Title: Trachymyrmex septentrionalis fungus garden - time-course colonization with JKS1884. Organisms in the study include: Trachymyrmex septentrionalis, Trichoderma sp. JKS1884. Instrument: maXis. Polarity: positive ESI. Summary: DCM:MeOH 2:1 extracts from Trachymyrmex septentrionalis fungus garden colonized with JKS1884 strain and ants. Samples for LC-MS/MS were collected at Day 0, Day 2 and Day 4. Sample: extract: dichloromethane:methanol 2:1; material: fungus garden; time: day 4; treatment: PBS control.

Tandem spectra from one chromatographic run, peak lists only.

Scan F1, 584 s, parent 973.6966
(317.2070 19);
(377.2654 21);
(461.3590 21);
(701.4941 20);
(725.4951 24);
(813.5809 21);
(867.5936 21);
(885.6111 100);
(886.6174 37);
(973.6916 45)

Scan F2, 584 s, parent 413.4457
(105.0453 5);
(107.0880 5);
(352.3984 10);
(353.3876 5);
(354.4084 9);
(368.3869 69);
(369.3909 17);
(394.4406 100);
(395.4441 25);
(411.4777 5)

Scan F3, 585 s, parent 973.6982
(701.4915 44);
(702.5013 26);
(725.4930 38);
(813.5887 45);
(814.5888 31);
(827.6076 30);
(885.6085 100);
(886.6097 60);
(939.6942 27);
(973.6968 62)

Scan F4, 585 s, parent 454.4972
(300.3250 100);
(301.3286 20);
(452.5184 11)

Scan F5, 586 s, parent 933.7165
(485.3565 26);
(653.4787 22);
(680.4975 29);
(764.6042 22);
(793.6006 27);
(845.6279 100);
(846.6318 41);
(915.7074 41);
(916.7089 31);
(933.7139 65)

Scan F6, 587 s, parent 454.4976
(282.3167 4);
(300.3248 100);
(301.3277 21);
(452.5203 14)

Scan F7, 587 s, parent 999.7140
(325.2111 31);
(354.4078 39);
(751.5235 48);
(765.5298 31);
(837.6016 31);
(839.5995 72);
(853.6195 41);
(911.6257 86);
(912.6296 53);
(999.7166 100)

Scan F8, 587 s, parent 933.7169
(335.2216 31);
(485.3580 33);
(680.4996 27);
(764.5914 28);
(793.5974 30);
(845.6281 100);
(846.6332 60);
(915.7053 62);
(916.7124 36);
(933.7183 80)

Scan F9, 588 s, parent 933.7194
(335.2185 25);
(485.3611 31);
(653.4741 23);
(680.4964 32);
(764.5898 26);
(845.6291 100);
(846.6326 58);
(915.7076 44);
(916.7072 33);
(933.7190 79)

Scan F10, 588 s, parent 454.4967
(282.3177 6);
(300.3251 100);
(301.3297 15);
(452.5188 14)

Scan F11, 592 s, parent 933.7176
(335.2175 20);
(485.3595 18);
(653.4753 19);
(680.5006 20);
(764.5915 18);
(845.6274 100);
(846.6302 57);
(915.7087 44);
(916.7104 28);
(933.7170 68)

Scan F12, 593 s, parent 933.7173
(335.2191 19);
(485.3589 21);
(653.4755 18);
(680.4968 19);
(845.6276 100);
(846.6284 62);
(847.6314 19);
(915.7043 41);
(916.7100 30);
(933.7162 72)

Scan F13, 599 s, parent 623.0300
(393.9712 24);
(415.9674 19);
(455.9894 26);
(475.9936 25);
(477.9949 23);
(478.9857 15);
(540.0070 89);
(558.0244 49);
(620.7110 35);
(623.0308 100)

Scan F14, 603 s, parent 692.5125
(479.2653 7);
(535.3345 100);
(536.3334 46);
(537.3477 9);
(591.3987 53);
(592.4066 27);
(593.3851 13);
(647.4579 24);
(648.4615 9);
(649.4532 7)

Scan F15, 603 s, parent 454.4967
(124.0893 5);
(282.3144 5);
(284.3354 6);
(300.3248 100);
(301.3240 9);
(302.3298 5);
(356.3860 11);
(452.5159 79)

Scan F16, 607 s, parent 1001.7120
(325.2113 100);
(326.2131 28);
(335.2191 25);
(339.1862 23);
(653.4680 37);
(654.4831 22);
(804.6204 27);
(805.6248 22);
(933.7198 28);
(934.7217 18)

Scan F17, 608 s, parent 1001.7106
(325.2103 100);
(326.2156 24);
(339.1889 17);
(653.4770 27);
(654.4750 13);
(804.6205 37);
(805.6190 27);
(916.7039 15);
(933.7258 29);
(934.7043 15)

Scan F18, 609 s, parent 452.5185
(194.1878 2);
(282.3119 2);
(300.3277 30);
(301.3283 3);
(328.3561 3);
(340.3875 3);
(356.3961 4);
(387.9767 2);
(408.4196 2);
(452.5170 100)

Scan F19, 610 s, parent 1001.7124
(325.2111 100);
(326.2159 21);
(399.2442 16);
(653.4783 33);
(654.4810 18);
(804.6209 37);
(805.6216 23);
(933.7137 20);
(934.7333 14);
(1001.7258 14)

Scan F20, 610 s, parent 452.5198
(113.0983 2);
(123.0847 3);
(296.3228 4);
(300.3245 24);
(301.3333 4);
(328.3536 2);
(350.3805 2);
(356.3878 4);
(357.3881 4);
(452.5176 100)

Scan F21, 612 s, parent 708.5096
(439.1986 15);
(495.2635 80);
(496.2686 23);
(551.3277 100);
(552.3314 34);
(607.3905 92);
(608.3963 34);
(609.3973 10);
(663.4529 52);
(664.4559 20)

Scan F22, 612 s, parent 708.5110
(439.2017 16);
(495.2653 92);
(496.2679 27);
(551.3278 100);
(552.3307 36);
(553.3340 8);
(607.3906 83);
(608.3938 34);
(663.4540 49);
(664.4563 22)

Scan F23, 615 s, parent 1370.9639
(607.3906 13);
(608.3951 5);
(663.4530 97);
(664.4564 44);
(665.4596 10);
(708.5109 100);
(709.5139 47);
(710.5183 10)

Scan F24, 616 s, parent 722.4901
(439.2022 10);
(495.2646 54);
(496.2685 18);
(551.3280 57);
(552.3320 22);
(607.3909 47);
(608.3955 17);
(663.4537 21);
(664.4584 10);
(685.4355 100)

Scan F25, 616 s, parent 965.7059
(335.2172 38);
(725.4969 60);
(748.5255 46);
(749.5285 30);
(764.5906 29);
(765.5272 49);
(859.6041 34);
(877.6154 100);
(878.6191 59);
(965.7112 52)

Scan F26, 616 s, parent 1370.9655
(607.3883 13);
(608.3924 6);
(663.4519 100);
(664.4554 46);
(665.4587 10);
(708.5104 85);
(709.5138 41);
(710.5157 8)

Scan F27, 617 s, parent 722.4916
(439.2025 10);
(495.2635 46);
(496.2657 13);
(551.3267 44);
(552.3305 15);
(607.3908 31);
(608.3947 13);
(663.4518 14);
(664.4575 8);
(685.4340 100)

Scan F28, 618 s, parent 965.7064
(335.2170 50);
(573.3752 47);
(613.4058 61);
(725.5038 61);
(748.5219 48);
(749.5083 50);
(765.5287 66);
(877.6149 100);
(878.6180 63);
(965.7036 91)

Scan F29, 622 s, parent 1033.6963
(217.0789 24);
(229.0841 76);
(325.2122 100);
(339.1916 49);
(341.2025 45);
(399.2453 21);
(653.4774 31);
(685.4699 21);
(725.4959 30);
(837.5852 23)

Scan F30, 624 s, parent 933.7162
(207.0984 6);
(525.3543 14);
(526.3561 6);
(621.4841 5);
(804.5908 4);
(805.5949 100);
(806.5983 52);
(807.6042 16);
(933.7181 11)
